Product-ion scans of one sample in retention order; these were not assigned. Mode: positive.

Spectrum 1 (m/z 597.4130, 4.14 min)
198.0942:249 | 254.0789:999 | 254.0900:730
272.0941:399 | 272.1053:467 | 337.2145:235
575.2997:254 | 580.4068:508 | 581.4005:390
597.4102:407

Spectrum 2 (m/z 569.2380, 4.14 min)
146.0587:334 | 242.1166:635 | 242.1382:316
259.1512:412 | 275.1018:456 | 293.1135:824
293.1251:352 | 456.1900:443 | 484.1735:999
569.2341:502

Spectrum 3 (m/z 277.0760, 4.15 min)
91.0553:999 | 121.0279:336 | 121.0890:182
122.0344:337 | 135.0830:194 | 159.0927:243
186.1505:260 | 190.1283:271 | 260.1689:295
260.2091:191

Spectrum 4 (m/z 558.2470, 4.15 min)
87.0792:240 | 158.0945:299 | 159.1013:337
175.1181:437 | 177.1055:153 | 203.0801:266
359.1871:165 | 377.1962:999 | 378.1961:392
513.2482:164

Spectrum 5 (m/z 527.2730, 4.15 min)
184.0706:397 | 186.0894:540 | 201.0955:999
207.0714:402 | 208.1360:497 | 219.1602:612
251.1295:363 | 416.6766:358 | 421.2627:440
509.2296:454

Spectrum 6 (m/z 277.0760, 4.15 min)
79.0524:185 | 91.0513:376 | 91.0579:639
103.0599:280 | 121.0279:941 | 121.0363:460
122.0325:999 | 123.0810:211 | 149.1122:190
160.0762:187

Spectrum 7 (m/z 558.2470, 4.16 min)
159.1037:524 | 213.1605:186 | 359.1903:197
377.1931:445 | 377.2094:273 | 378.1970:162
450.7102:239 | 513.2499:312 | 540.2503:227
558.2525:999

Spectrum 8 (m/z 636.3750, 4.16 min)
149.0864:35 | 165.0676:36 | 298.1118:45
361.1039:38 | 370.1351:68 | 490.8013:36
498.2944:41 | 502.1627:62 | 619.2423:37
636.3769:999

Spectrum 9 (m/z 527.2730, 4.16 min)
146.0589:640 | 186.1004:679 | 191.1606:810
201.0734:570 | 201.0974:810 | 201.1080:999
245.2015:690 | 300.0339:600 | 308.1930:739
466.2947:640

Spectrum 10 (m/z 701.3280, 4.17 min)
120.0817:171 | 146.0612:189 | 238.1442:84
247.1058:115 | 256.1548:186 | 265.1194:999
266.1220:101 | 502.2502:86 | 520.2701:542
521.2675:103

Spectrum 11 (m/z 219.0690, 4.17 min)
77.0391:199 | 108.0838:248 | 128.0225:526
134.0941:238 | 144.0807:174 | 158.0930:156
174.1325:263 | 185.1238:172 | 187.1442:222
202.1595:999

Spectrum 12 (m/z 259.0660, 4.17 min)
93.0339:148 | 93.0390:86 | 121.0288:999
152.0636:65 | 157.0655:100 | 179.0867:70
185.0947:69 | 213.0917:219 | 214.0942:69
214.1492:68

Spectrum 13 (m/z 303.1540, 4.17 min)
79.0384:725 | 97.1051:508 | 112.0856:549
176.0413:404 | 176.0776:587 | 184.1414:549
199.1343:999 | 222.1270:594 | 258.1862:656
261.2244:618

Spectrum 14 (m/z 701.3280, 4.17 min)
120.0807:266 | 146.0597:133 | 238.1440:171
238.1554:67 | 256.1576:234 | 265.1187:999
502.2631:84 | 520.2654:454 | 521.2709:109
701.3282:79

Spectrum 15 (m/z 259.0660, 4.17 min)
67.0582:137 | 91.0556:167 | 93.0385:258
121.0249:300 | 121.0312:999 | 121.1073:96
157.0682:148 | 177.0654:100 | 213.0953:272
220.0543:93

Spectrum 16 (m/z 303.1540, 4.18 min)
83.0869:585 | 97.0472:738 | 97.1013:919
107.0909:792 | 145.1000:621 | 175.9932:576
199.1093:612 | 212.0708:513 | 235.0749:621
239.1866:999

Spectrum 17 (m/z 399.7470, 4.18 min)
98.0955:72 | 114.0925:128 | 130.0514:67
143.1175:999 | 147.0814:65 | 239.1777:67
256.2034:85 | 284.1971:154 | 369.2822:59
397.2875:65

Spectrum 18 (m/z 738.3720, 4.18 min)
146.0617:22 | 247.1579:28 | 410.1813:16
557.3133:18 | 622.6260:15 | 640.7192:16
703.3123:43 | 715.8237:15 | 721.3316:23
738.3792:999

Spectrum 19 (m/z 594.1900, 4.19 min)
120.0822:999 | 121.0938:81 | 146.0538:93
146.0626:147 | 247.1060:102 | 250.0890:279
265.1194:289 | 294.0790:76 | 413.1370:184
477.1828:95

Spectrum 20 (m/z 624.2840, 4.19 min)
116.0743:496 | 245.1310:999 | 410.1651:579
410.1827:738 | 420.1633:540 | 438.1605:444
463.2494:416 | 481.2468:407 | 509.2407:586
553.2342:705

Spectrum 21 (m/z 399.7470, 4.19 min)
72.0803:65 | 98.0971:70 | 130.0491:86
143.1178:999 | 144.1184:42 | 147.0753:56
256.2023:103 | 284.1974:152 | 397.2800:83

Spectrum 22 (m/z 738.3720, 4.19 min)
87.0500:26 | 146.0637:64 | 192.1626:22
387.1990:34 | 473.2164:23 | 556.8162:25
679.2694:29 | 693.3785:25 | 721.3267:43
738.3826:999

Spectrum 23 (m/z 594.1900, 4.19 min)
120.0814:999 | 146.0597:257 | 146.0676:302
248.0782:202 | 250.0866:226 | 353.2146:244
413.1322:272 | 432.3211:340 | 565.7464:223
577.2469:275

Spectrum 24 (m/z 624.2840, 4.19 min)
245.1310:239 | 337.1555:296 | 410.1718:999
420.1531:326 | 438.1661:406 | 464.2339:280
481.2387:319 | 492.2157:516 | 509.2420:597
553.2304:317

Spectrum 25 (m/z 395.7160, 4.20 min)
84.0815:132 | 103.0531:116 | 120.0807:999
121.0854:188 | 127.0520:79 | 129.1029:572
130.1060:84 | 172.0773:88 | 217.1039:102
262.1248:103

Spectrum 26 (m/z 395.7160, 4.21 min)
84.0766:56 | 84.0884:63 | 103.0563:69
120.0808:999 | 120.0883:260 | 129.1030:547
172.0745:149 | 262.1215:54 | 285.1614:78
387.2040:96

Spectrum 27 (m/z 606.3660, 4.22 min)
133.0871:627 | 177.0867:669 | 178.0982:712
245.1029:521 | 361.1667:521 | 381.1631:519
416.7213:563 | 492.3618:999 | 503.2549:648
564.3442:510

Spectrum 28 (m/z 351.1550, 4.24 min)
79.0535:331 | 93.0742:296 | 120.0801:854
120.0889:702 | 121.1042:334 | 136.0797:507
191.1087:999 | 291.1581:328 | 305.1967:354
308.1860:469

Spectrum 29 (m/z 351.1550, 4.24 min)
93.0695:222 | 118.0683:137 | 119.0527:128
120.0821:999 | 136.0760:158 | 138.0906:138
149.0974:266 | 163.1131:224 | 165.0534:238
191.1097:535

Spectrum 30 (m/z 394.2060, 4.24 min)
116.0902:49 | 134.0973:999 | 135.1034:52
215.1329:62 | 216.0888:66 | 235.1565:74
303.1759:73 | 335.1023:50 | 376.2387:53
394.2110:56

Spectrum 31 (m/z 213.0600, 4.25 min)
93.9884:617 | 128.0644:331 | 141.0706:610
143.0601:856 | 152.0628:932 | 157.0679:999
165.0727:948 | 170.0730:784 | 185.0986:363
198.0801:331

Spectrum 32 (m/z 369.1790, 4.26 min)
91.0590:530 | 107.0890:337 | 118.0701:485
144.1019:351 | 146.0627:999 | 146.0715:295
194.1567:288 | 294.1072:317 | 306.1333:285
323.2111:288

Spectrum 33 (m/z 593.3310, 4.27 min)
135.0806:523 | 146.0630:408 | 156.0825:421
216.1422:394 | 280.1382:415 | 284.1100:999
345.0304:394 | 398.2491:401 | 480.2031:421
547.4385:551

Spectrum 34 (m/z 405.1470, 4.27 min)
131.0821:179 | 135.0823:216 | 146.0685:232
166.1249:199 | 210.1493:285 | 226.1966:212
228.1180:199 | 347.1689:999 | 348.1672:183
364.2037:212

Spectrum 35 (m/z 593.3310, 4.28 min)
110.0831:999 | 127.0803:902 | 177.1107:838
203.0852:805 | 240.1343:687 | 297.1023:687
365.1508:848 | 456.1937:709 | 575.2793:709
577.2150:773

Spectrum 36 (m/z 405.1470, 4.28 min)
122.1109:162 | 136.0782:208 | 146.0611:287
149.0247:165 | 166.1324:181 | 180.1104:154
244.1485:208 | 347.1662:999 | 388.2137:267
388.2435:181

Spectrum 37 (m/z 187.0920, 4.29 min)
77.0421:48 | 117.0589:74 | 144.0711:81
145.0799:63 | 146.0843:62 | 159.0923:999
160.1034:48 | 171.0929:136 | 172.0997:439
185.1120:160

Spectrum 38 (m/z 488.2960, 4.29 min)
142.0555:412 | 175.0909:375 | 224.1673:568
335.9819:400 | 339.1532:999 | 376.1949:362
389.1516:356 | 429.2749:456 | 452.0930:344
471.2802:663

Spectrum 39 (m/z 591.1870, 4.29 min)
110.0686:248 | 146.0568:206 | 156.0773:999
274.1222:584 | 319.1347:325 | 429.1534:828
430.1597:404 | 510.3013:217 | 546.2559:358
574.2433:217

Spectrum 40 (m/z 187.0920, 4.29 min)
144.0654:72 | 144.0747:72 | 145.0803:103
159.0913:999 | 160.0945:66 | 160.1038:74
171.0913:128 | 172.1007:535 | 173.1038:58
185.1068:114

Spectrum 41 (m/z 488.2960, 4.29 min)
144.1066:557 | 183.1198:548 | 247.1327:522
284.1387:513 | 331.1413:725 | 336.0299:522
341.1761:999 | 394.1697:504 | 404.1331:804
428.2222:575

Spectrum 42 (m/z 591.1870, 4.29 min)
110.0697:436 | 146.0607:469 | 156.0756:999
274.1151:592 | 319.1370:911 | 429.1477:554
430.1606:418 | 437.1872:798 | 526.2325:339
546.2477:524

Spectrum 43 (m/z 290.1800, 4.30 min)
114.0927:151 | 163.1044:172 | 191.0354:139
202.1264:246 | 202.1366:144 | 206.1176:166
220.1389:167 | 230.1630:153 | 244.2104:191
272.2031:999

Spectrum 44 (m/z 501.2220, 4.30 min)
112.0870:251 | 146.0625:577 | 149.0221:346
149.0295:255 | 160.0717:220 | 251.9947:213
320.1735:453 | 321.1809:316 | 385.9758:999
456.2220:241

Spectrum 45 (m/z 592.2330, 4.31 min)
110.0725:522 | 156.0769:999 | 274.1211:907
301.1360:318 | 411.1301:239 | 429.2012:378
510.2189:239 | 546.2508:265 | 574.3113:249
575.2180:219

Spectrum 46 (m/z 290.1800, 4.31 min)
91.0551:269 | 164.1086:322 | 188.1498:217
191.0337:302 | 191.1173:203 | 206.1161:239
215.0476:219 | 220.1360:224 | 272.2078:999
273.2015:230

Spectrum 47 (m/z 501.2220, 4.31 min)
146.0601:665 | 158.0894:442 | 159.1068:379
201.0993:372 | 223.9993:364 | 251.9887:498
320.1717:999 | 385.9649:503 | 385.9828:727
457.2325:577

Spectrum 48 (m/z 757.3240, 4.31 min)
156.0762:99 | 213.1293:36 | 459.2531:38
494.2757:50 | 534.1993:34 | 589.8133:37
654.3292:43 | 668.2313:58 | 740.3036:48
757.3334:999

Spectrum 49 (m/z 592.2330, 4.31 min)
98.1078:243 | 110.0710:355 | 156.0786:999
159.1233:243 | 261.1606:247 | 274.1177:445
274.1361:481 | 292.1160:255 | 437.1996:433
548.3823:616

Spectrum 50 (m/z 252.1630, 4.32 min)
95.0862:107 | 119.0865:206 | 139.0835:121
151.0768:999 | 163.0779:302 | 165.0946:144
178.1011:248 | 189.1316:188 | 207.1362:181
223.1592:175

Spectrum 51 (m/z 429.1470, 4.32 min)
178.0977:565 | 196.0898:526 | 285.1226:683
301.1428:450 | 337.2184:458 | 347.0912:511
367.1673:999 | 367.1818:478 | 369.1534:694
412.2218:801

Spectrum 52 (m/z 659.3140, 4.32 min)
120.0814:320 | 146.0594:225 | 196.1332:71
214.1452:203 | 265.1192:999 | 266.1210:110
460.2396:86 | 478.2471:164 | 478.2670:99
479.2706:103

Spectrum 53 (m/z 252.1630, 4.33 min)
119.0863:126 | 137.0995:119 | 139.0784:131
151.0755:999 | 161.1313:114 | 163.0744:284
178.1007:394 | 189.1258:145 | 207.1406:283
223.1570:225

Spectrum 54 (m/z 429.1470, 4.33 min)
133.0886:743 | 144.1051:843 | 160.0709:943
179.1075:988 | 209.0816:999 | 297.1154:943
369.1516:943 | 385.1995:988 | 411.2265:866
412.1420:755

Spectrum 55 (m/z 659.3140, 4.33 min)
120.0813:384 | 146.0619:223 | 196.1398:74
214.1447:243 | 247.1056:100 | 265.1183:999
266.1234:69 | 460.2525:113 | 478.2539:501
479.2607:88

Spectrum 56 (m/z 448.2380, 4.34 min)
150.0618:535 | 231.1936:587 | 246.1036:491
247.1551:446 | 248.1286:505 | 261.1446:468
299.0437:684 | 391.1879:959 | 405.1053:468
448.2417:999

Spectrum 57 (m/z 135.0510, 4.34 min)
77.0384:673 | 79.0584:132 | 91.0525:272
91.0596:92 | 104.0655:101 | 105.0679:129
107.0484:999 | 107.0544:359 | 108.0512:93
115.0553:217

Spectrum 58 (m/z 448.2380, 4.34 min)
162.0941:536 | 171.0847:462 | 221.1748:402
275.0810:395 | 287.0651:923 | 359.1631:790
370.1658:536 | 373.1953:514 | 391.1949:496
448.2440:999

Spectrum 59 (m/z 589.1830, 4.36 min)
325.1274:79 | 366.1053:132 | 426.1368:341
529.1700:999 | 530.1766:190 | 546.1897:74
546.2065:191 | 561.1974:86 | 561.2174:219
572.1713:290

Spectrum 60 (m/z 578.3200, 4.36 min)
89.0580:155 | 103.0395:656 | 131.0747:134
133.0881:999 | 134.0946:137 | 177.1121:160
414.1461:108 | 431.7108:212 | 561.3323:115
578.3118:161

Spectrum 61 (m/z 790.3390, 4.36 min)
420.1899:68 | 730.3195:999 | 731.3245:411
790.3368:46

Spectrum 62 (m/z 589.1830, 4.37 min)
325.1266:97 | 366.1105:92 | 426.1381:406
529.1712:999 | 530.1678:132 | 530.1909:55
546.2049:192 | 561.2026:157 | 572.1580:66
572.1797:182

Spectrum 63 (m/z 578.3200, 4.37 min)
89.0613:372 | 103.0406:971 | 133.0864:999
147.0638:259 | 177.0903:149 | 535.3456:207
535.3611:234 | 549.8429:238 | 561.3196:137
562.3057:163

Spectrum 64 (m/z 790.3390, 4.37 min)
156.0805:45 | 420.1921:63 | 730.3196:999
731.3253:354 | 746.5096:47

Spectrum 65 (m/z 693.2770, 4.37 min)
184.0694:254 | 274.1138:246 | 283.1093:999
283.1310:204 | 389.1600:190 | 413.0669:257
476.1818:190 | 481.1659:304 | 676.2903:287
693.2868:691

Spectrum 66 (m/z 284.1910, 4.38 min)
81.0726:127 | 91.0562:82 | 95.0880:80
121.1006:99 | 138.1278:222 | 148.1131:160
166.1228:927 | 184.1342:999 | 185.1328:65
204.9864:75

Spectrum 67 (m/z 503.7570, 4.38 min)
120.0806:999 | 120.0903:703 | 129.0664:861
129.1035:965 | 149.0295:652 | 171.0813:821
180.1611:664 | 285.1596:689 | 319.1439:916
386.2345:664

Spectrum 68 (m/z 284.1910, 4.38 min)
81.0709:82 | 93.0725:131 | 138.1292:163
148.1086:66 | 148.1169:96 | 166.1230:999
167.1070:72 | 167.1240:83 | 184.1328:961
204.9875:75

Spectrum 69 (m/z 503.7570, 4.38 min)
120.0824:927 | 129.1007:999 | 133.0880:349
177.0971:520 | 189.0907:549 | 217.0814:476
343.1446:338 | 343.1572:345 | 410.2108:396
415.1955:436

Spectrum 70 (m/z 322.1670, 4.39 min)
156.0772:96 | 258.1878:401 | 276.1993:999
277.2083:104 | 286.1808:130 | 293.0074:91
304.1911:521 | 304.2073:96 | 304.2302:200
322.1650:188

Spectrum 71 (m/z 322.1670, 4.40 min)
110.0715:597 | 149.0673:374 | 260.1929:293
268.1750:313 | 276.1924:999 | 286.1816:570
304.1819:303 | 304.1924:458 | 304.2019:336
304.2312:576

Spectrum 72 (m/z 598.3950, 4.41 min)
210.1497:675 | 336.2268:205 | 337.2174:502
354.2354:448 | 454.3302:193 | 471.3514:288
563.3986:209 | 580.4095:999 | 581.3900:855
581.4167:399

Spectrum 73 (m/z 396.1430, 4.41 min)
72.0849:144 | 95.0621:120 | 110.0699:524
110.0760:261 | 118.0660:186 | 146.0616:390
154.0881:161 | 156.0792:999 | 172.0970:453
264.1410:138

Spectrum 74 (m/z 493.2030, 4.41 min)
215.1463:523 | 229.0916:490 | 253.0665:462
263.1054:449 | 269.1650:510 | 281.1390:476
336.2397:602 | 344.2141:440 | 435.2152:999
476.2623:435

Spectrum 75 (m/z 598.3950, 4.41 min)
210.1494:410 | 311.1883:271 | 336.2373:201
337.2189:571 | 354.2354:230 | 355.2290:496
454.3348:381 | 471.3535:271 | 580.4053:891
581.3953:999

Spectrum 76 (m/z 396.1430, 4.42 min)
72.0800:257 | 101.0284:164 | 110.0682:376
110.0752:425 | 118.0665:345 | 146.0623:421
156.0782:999 | 172.0989:515 | 273.0858:141
274.1202:238

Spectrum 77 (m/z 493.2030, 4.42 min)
173.1084:635 | 183.1203:625 | 194.0786:709
320.1655:812 | 325.6994:672 | 336.2319:915
348.2177:985 | 435.2180:868 | 453.4947:999
476.2166:635

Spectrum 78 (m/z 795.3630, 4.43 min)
735.3353:999 | 736.3382:374 | 795.3647:205

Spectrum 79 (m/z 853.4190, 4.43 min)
721.3554:999 | 722.3584:380 | 853.4222:389

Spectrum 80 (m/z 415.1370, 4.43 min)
209.0498:296 | 227.0596:999 | 228.0653:127

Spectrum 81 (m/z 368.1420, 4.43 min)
84.0795:129 | 99.0478:132 | 121.0678:127
136.0807:137 | 138.0914:999 | 146.0587:141
146.0674:189 | 228.1172:139 | 236.1079:144
291.1580:161

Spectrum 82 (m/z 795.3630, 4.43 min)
735.3354:999 | 736.3384:397 | 795.3695:277

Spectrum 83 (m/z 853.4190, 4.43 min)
721.3586:999 | 722.3636:413 | 853.4235:490

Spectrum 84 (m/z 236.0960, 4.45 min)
119.0736:122 | 122.0618:152 | 134.0986:99
150.0569:348 | 161.0846:130 | 162.0958:121
174.0961:232 | 175.1003:666 | 190.1232:833
208.1348:999

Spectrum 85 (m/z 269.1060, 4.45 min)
79.0595:892 | 95.0917:620 | 98.0612:599
107.0531:452 | 113.0806:999 | 144.0687:515
145.1019:578 | 170.0551:757 | 175.0983:810
239.0795:557

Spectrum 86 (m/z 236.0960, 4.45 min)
123.0687:110 | 150.0552:411 | 158.0829:136
160.0768:127 | 162.0937:148 | 174.1001:153
175.1005:767 | 190.1220:516 | 190.1306:219
208.1341:999

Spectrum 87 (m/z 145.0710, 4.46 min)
91.0546:748 | 105.0697:576 | 115.0537:999
115.0610:307 | 116.0606:283 | 117.0714:410
127.0559:421 | 128.0616:304 | 129.0690:543
130.0791:472

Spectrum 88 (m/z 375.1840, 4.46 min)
84.0863:412 | 114.0544:474 | 129.1012:612
129.1124:538 | 146.0679:999 | 167.1240:438
185.0826:954 | 294.1022:440 | 294.1724:880
331.1705:936

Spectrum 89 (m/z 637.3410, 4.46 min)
134.0610:139 | 245.0318:142 | 257.1645:137
388.1535:150 | 388.1678:194 | 398.2624:165
421.2254:142 | 440.6634:150 | 537.1548:142
620.2870:999

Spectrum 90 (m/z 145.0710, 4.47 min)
91.0531:453 | 91.0618:124 | 105.0703:251
115.0547:999 | 116.0626:157 | 117.0702:268
127.0517:185 | 127.0596:124 | 128.0641:194
129.0686:185

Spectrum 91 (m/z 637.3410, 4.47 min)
111.0872:262 | 256.0600:246 | 391.6589:239
474.0708:249 | 493.2379:288 | 553.1203:184
597.2991:164 | 620.1788:164 | 620.2917:999
620.3270:311

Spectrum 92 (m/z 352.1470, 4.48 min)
98.0621:491 | 120.0869:491 | 123.0814:556
138.0962:924 | 174.1361:426 | 179.1190:414
201.0968:461 | 243.1053:719 | 278.0818:408
311.1789:999

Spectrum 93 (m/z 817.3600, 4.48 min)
757.3303:999 | 758.3342:422

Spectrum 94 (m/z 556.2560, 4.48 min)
129.1028:226 | 146.0541:344 | 146.0608:999
155.0806:206 | 274.1531:550 | 274.1667:270
283.1305:197 | 411.2251:265 | 539.3809:184
556.2547:452

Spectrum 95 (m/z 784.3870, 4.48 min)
722.3743:51 | 723.3608:169 | 724.3661:999
725.3645:125 | 784.3922:297

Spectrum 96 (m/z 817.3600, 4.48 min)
757.3316:999 | 758.3287:257 | 758.3527:159

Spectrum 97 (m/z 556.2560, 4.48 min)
125.0417:132 | 129.1061:395 | 146.0617:999
257.1679:276 | 274.1458:118 | 274.1660:115
340.2540:115 | 365.1322:115 | 420.1973:141
539.2570:169

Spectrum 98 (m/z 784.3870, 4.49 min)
201.1248:102 | 257.1699:107 | 723.3715:185
724.3595:999 | 724.3892:769 | 725.3590:238
725.3935:89 | 740.2874:126 | 767.4066:126
784.3984:970

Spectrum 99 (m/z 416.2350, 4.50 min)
83.0930:200 | 112.1112:210 | 156.1033:999
172.1383:367 | 174.1485:243 | 187.0616:157
196.1350:237 | 214.1437:222 | 316.1707:179
373.1830:200

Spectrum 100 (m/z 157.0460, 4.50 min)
103.0543:99 | 128.0558:79 | 128.0659:92
129.0563:40 | 129.0683:84 | 130.0656:999
131.0667:43 | 140.0482:44

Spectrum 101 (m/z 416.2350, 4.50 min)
81.0723:82 | 112.1131:148 | 143.1110:98
156.1016:999 | 172.1322:91 | 196.1344:204
209.0338:106 | 214.1436:140 | 286.1476:80
373.1822:134

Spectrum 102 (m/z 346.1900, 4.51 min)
107.0965:320 | 118.0657:499 | 120.0803:278
126.0548:999 | 126.0602:525 | 146.0584:412
208.1325:581 | 208.1456:628 | 310.2038:759
328.2174:938

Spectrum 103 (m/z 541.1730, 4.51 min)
118.0689:184 | 120.0813:317 | 146.0607:999
158.0458:202 | 203.0820:695 | 204.0914:156
282.1107:238 | 282.1266:209 | 285.0948:177
339.1341:142

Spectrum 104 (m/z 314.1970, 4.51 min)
114.0944:371 | 121.0279:219 | 154.1211:664
154.1344:168 | 172.1344:999 | 187.0853:188
189.0425:243 | 228.0671:153 | 229.0823:221
254.2152:519

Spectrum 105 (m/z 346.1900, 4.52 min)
108.0456:316 | 114.0936:216 | 126.0570:999
146.0577:342 | 173.1006:249 | 208.1288:530
208.1384:512 | 310.1973:237 | 328.2088:207
328.2256:234

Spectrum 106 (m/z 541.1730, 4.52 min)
146.0601:999 | 158.0440:281 | 175.0877:151
203.0799:977 | 203.0895:320 | 236.1029:131
282.1156:362 | 285.0857:188 | 303.0988:184
327.1357:137

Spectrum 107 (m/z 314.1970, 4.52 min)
114.0919:475 | 121.0306:150 | 154.1237:298
154.1306:175 | 161.0956:143 | 172.1361:999
189.0443:142 | 229.0881:216 | 232.1576:131
254.2097:256

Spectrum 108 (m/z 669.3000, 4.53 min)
120.0797:182 | 146.0606:289 | 178.1169:93
178.1297:125 | 206.1187:999 | 207.1190:75
247.1133:75 | 251.1025:96 | 265.1190:819
470.2322:252

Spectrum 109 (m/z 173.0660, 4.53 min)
105.0714:226 | 115.0554:999 | 117.0718:633
127.0519:487 | 128.0624:182 | 129.0678:370
129.0735:310 | 130.0666:269 | 131.0475:311
158.0732:639

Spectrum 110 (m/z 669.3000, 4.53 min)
120.0838:197 | 146.0593:229 | 178.1243:347
206.1185:999 | 220.1362:72 | 251.0986:102
265.1192:818 | 266.1234:125 | 470.2279:349
471.2350:124

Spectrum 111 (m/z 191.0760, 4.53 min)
79.0544:183 | 91.0573:999 | 107.0505:354
107.0869:316 | 115.0574:304 | 130.0784:220
145.1047:212 | 146.0992:212 | 151.0545:759
191.0783:277

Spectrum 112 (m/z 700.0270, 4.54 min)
145.0936:999 | 145.1019:387 | 173.0904:833
173.0996:940 | 400.2119:525 | 557.3091:511
643.2851:534 | 684.8917:639 | 685.3970:740
685.8925:449

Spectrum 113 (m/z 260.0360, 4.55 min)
121.0360:950 | 133.0653:467 | 134.0733:855
141.0668:473 | 157.0627:446 | 157.0722:495
158.0743:356 | 167.0328:480 | 213.0576:999
214.0647:405

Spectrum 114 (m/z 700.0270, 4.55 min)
145.0968:999 | 146.0953:211 | 173.0878:318
173.0972:598 | 302.1407:216 | 412.1840:378
684.8894:607 | 685.3912:331 | 694.0524:251
694.6998:190

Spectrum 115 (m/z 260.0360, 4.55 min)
121.0267:454 | 130.0688:321 | 141.0718:371
157.0650:696 | 157.0752:348 | 158.0714:318
167.0401:368 | 169.0665:407 | 197.0579:654
213.0561:999

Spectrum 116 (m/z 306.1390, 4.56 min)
83.0874:286 | 112.1117:999 | 120.0803:65
126.1295:60 | 132.0880:68 | 135.1131:61
221.2362:70 | 247.1386:111 | 289.1895:86
306.1413:83

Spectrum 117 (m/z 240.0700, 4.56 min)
77.0377:199 | 95.0839:42 | 105.0336:999
169.0718:42 | 170.0717:45 | 181.0595:69
181.0737:55 | 197.0720:43 | 198.0682:297
226.0626:553

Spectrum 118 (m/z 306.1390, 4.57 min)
83.0835:54 | 83.0884:120 | 106.0710:56
112.1126:999 | 113.1140:48 | 126.1351:53
131.0934:67 | 133.0992:50 | 247.1347:93
288.1904:52

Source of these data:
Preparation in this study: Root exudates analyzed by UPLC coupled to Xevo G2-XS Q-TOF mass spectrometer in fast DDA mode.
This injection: run type: pooled QC
Study: CoverCrop RootExudates LCMS/MS DDA
